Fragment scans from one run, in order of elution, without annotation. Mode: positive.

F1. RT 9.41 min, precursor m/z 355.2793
ProductMz:
222.031,261.154,279.219,284.298,301.102,337.262,353.229,353.274,355.275
Rel. Int.:
0.111,0.097,0.153,0.077,0.073,0.128,0.055,0.108,1.000

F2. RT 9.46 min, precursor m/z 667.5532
ProductMz:
101.119,118.087,134.061,183.124,213.154,223.136,228.211,257.088,279.225,325.199,353.252,365.131,389.251,445.377,664.557,665.509,665.573,667.544
Rel. Int.:
0.024,0.022,0.022,0.021,0.021,0.020,0.024,0.021,0.025,0.040,0.022,0.047,0.025,0.022,0.022,0.099,0.164,1.000

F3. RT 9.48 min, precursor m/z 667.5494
ProductMz:
116.065,118.088,254.754,279.226,292.171,293.170,298.154,365.122,366.125,371.185,383.320,435.317,664.487,664.523,665.446,665.522,665.578,667.546
Rel. Int.:
0.020,0.021,0.018,0.019,0.025,0.021,0.020,0.031,0.018,0.020,0.019,0.018,0.025,0.022,0.022,0.073,0.104,1.000

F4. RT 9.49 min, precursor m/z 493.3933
ProductMz:
213.150,280.228,295.040,304.222,323.279,331.296,334.814,365.778,381.269,382.253,394.317,401.294,417.428,439.308,491.286,491.736,493.397
Rel. Int.:
0.216,0.172,0.211,0.186,0.216,0.206,0.088,0.088,0.299,0.230,0.157,0.221,0.088,0.211,0.230,0.196,1.000

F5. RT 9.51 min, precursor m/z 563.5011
ProductMz:
97.101,121.104,153.175,173.133,175.151,183.143,193.160,265.223,298.240,308.213,310.217,310.271,317.258,325.201,349.263,561.414,561.452,563.501
Rel. Int.:
0.127,0.083,0.105,0.125,0.187,0.107,0.089,0.085,0.113,0.105,0.099,0.181,0.105,0.103,0.097,0.081,0.175,1.000

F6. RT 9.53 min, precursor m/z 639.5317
ProductMz:
141.131,169.158,173.131,183.140,189.114,233.222,251.238,261.216,279.231,280.227,297.240,298.245,299.232,311.250,325.159,338.095,618.504,637.524
Rel. Int.:
0.044,0.028,0.027,0.131,0.064,0.037,0.106,0.090,0.524,0.075,1.000,0.130,0.029,0.027,0.028,0.029,0.028,0.045

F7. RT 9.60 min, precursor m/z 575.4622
ProductMz:
105.029,205.129,206.196,243.212,245.183,261.217,293.192,297.225,308.226,317.230,319.210,337.098,365.109,373.179,556.458,572.458,573.464,575.459
Rel. Int.:
0.089,0.101,0.089,0.097,0.106,0.141,0.094,0.133,0.146,0.094,0.266,0.108,0.156,0.097,0.109,0.210,0.104,1.000

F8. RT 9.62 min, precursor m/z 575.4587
ProductMz:
177.143,227.182,248.155,272.170,275.202,291.216,292.232,297.245,308.175,308.227,319.219,337.094,365.072,365.154,391.247,459.330,573.425,573.462
Rel. Int.:
0.434,0.761,0.321,0.358,0.352,0.742,0.610,0.402,0.434,0.560,0.333,0.610,0.402,0.415,0.402,0.352,0.503,1.000

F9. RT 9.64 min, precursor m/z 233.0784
ProductMz:
151.150,160.137,211.918,233.076
Rel. Int.:
0.166,0.058,0.101,1.000

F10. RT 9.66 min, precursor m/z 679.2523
ProductMz:
165.148,283.249,337.046,337.107,338.110,364.950,365.133,366.079,366.138,370.366,395.303,421.252,676.497,676.544,676.612,677.452,677.483,677.535
Rel. Int.:
0.044,0.055,0.050,0.479,0.143,0.041,1.000,0.049,0.126,0.039,0.056,0.040,0.097,0.059,0.051,0.070,0.059,0.179

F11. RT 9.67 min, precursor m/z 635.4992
ProductMz:
251.186,251.218,251.236,279.228,323.283,337.105,339.283,353.250,353.287,354.250,354.270,617.471,617.514,618.493,619.537,632.462,632.488,633.493
Rel. Int.:
0.249,0.259,0.286,0.345,0.384,0.217,0.677,0.431,0.269,0.296,0.229,0.502,0.805,0.586,0.222,0.303,0.340,1.000

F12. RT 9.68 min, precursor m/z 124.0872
ProductMz:
93.817,124.084
Rel. Int.:
0.132,1.000

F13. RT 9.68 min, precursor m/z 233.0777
ProductMz:
90.982,174.059,197.155,233.075
Rel. Int.:
0.036,0.082,0.036,1.000

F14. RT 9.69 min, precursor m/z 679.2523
ProductMz:
139.111,242.123,283.251,284.249,337.030,337.103,337.247,365.038,365.072,365.137,366.141,367.133,379.257,481.381,676.585,677.429,677.483,677.611
Rel. Int.:
0.059,0.046,0.089,0.074,0.050,0.438,0.051,0.062,0.052,1.000,0.127,0.065,0.046,0.054,0.096,0.075,0.066,0.073

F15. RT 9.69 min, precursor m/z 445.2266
ProductMz:
172.107,182.139,315.108,333.064,333.097,343.310,345.182,389.166,443.303,443.331,443.399,445.221
Rel. Int.:
0.221,0.134,0.398,0.228,0.069,0.130,0.152,0.174,0.373,0.293,0.087,1.000

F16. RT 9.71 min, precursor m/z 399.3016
ProductMz:
141.153,163.063,201.168,285.091,338.332,380.212,397.268
Rel. Int.:
0.900,1.000,0.612,0.450,0.513,0.600,0.400

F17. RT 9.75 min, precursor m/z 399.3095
ProductMz:
101.038,155.092,241.178,299.164,321.209,397.305,399.305
Rel. Int.:
0.054,0.174,0.129,0.099,0.090,0.129,1.000

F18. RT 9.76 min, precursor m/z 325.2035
ProductMz:
158.957,231.136,233.042,258.096,279.913,292.178,323.190
Rel. Int.:
0.921,0.980,0.745,0.353,1.000,0.353,0.412

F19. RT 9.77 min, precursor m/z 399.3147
ProductMz:
140.146,231.292,328.351,380.315,397.282,397.326,397.392,399.310
Rel. Int.:
0.056,0.062,0.056,0.139,0.151,0.105,0.037,1.000

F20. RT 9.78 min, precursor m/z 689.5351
ProductMz:
195.073,195.104,224.154,233.174,284.238,356.144,369.301,375.364,403.223,406.301,433.306,495.417,496.453,497.394,605.458,687.439,687.521,689.538
Rel. Int.:
0.085,0.180,0.069,0.092,0.110,0.075,0.118,0.072,0.072,0.085,0.079,0.095,0.085,0.079,0.082,0.113,0.208,1.000

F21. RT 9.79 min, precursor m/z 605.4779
ProductMz:
121.094,257.156,268.150,277.181,313.173,321.203,347.258,365.141,366.127,383.321,405.289,412.357,439.399,462.295,535.447,602.517,603.471,605.477
Rel. Int.:
0.083,0.075,0.076,0.065,0.061,0.066,0.097,0.201,0.072,0.093,0.064,0.058,0.089,0.091,0.084,0.101,0.165,1.000

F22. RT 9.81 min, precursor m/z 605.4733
ProductMz:
127.107,141.085,183.175,221.151,277.216,311.260,365.141,383.324,384.312,461.362,462.339,587.475,591.523,602.477,602.507,603.443,603.505,605.475
Rel. Int.:
0.034,0.041,0.058,0.033,0.031,0.037,0.075,0.097,0.073,0.039,0.035,0.034,0.033,0.086,0.046,0.044,0.069,1.000

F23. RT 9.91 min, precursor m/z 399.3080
ProductMz:
143.155,150.141,174.847,263.040,294.127,344.065,348.072,357.092,377.276,379.300,397.191,397.676,399.311
Rel. Int.:
0.126,0.086,0.045,0.099,0.119,0.045,0.045,0.099,0.045,0.081,0.129,0.101,1.000

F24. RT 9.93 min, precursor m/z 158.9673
ProductMz:
90.978,119.911,135.974,148.959
Rel. Int.:
1.000,0.051,0.166,0.265

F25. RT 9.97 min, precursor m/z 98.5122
ProductMz:
86.995,90.945,96.011,97.004
Rel. Int.:
0.555,0.386,1.000,0.538

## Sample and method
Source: Homo sapiens
Acquired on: maXis
Sample: clinical group: deceased; extract: 80% methanol; method: reverse phase C18, positive ESI, maXis II; material: skin swab; treatment: decomposition of donor body outdoors
Title: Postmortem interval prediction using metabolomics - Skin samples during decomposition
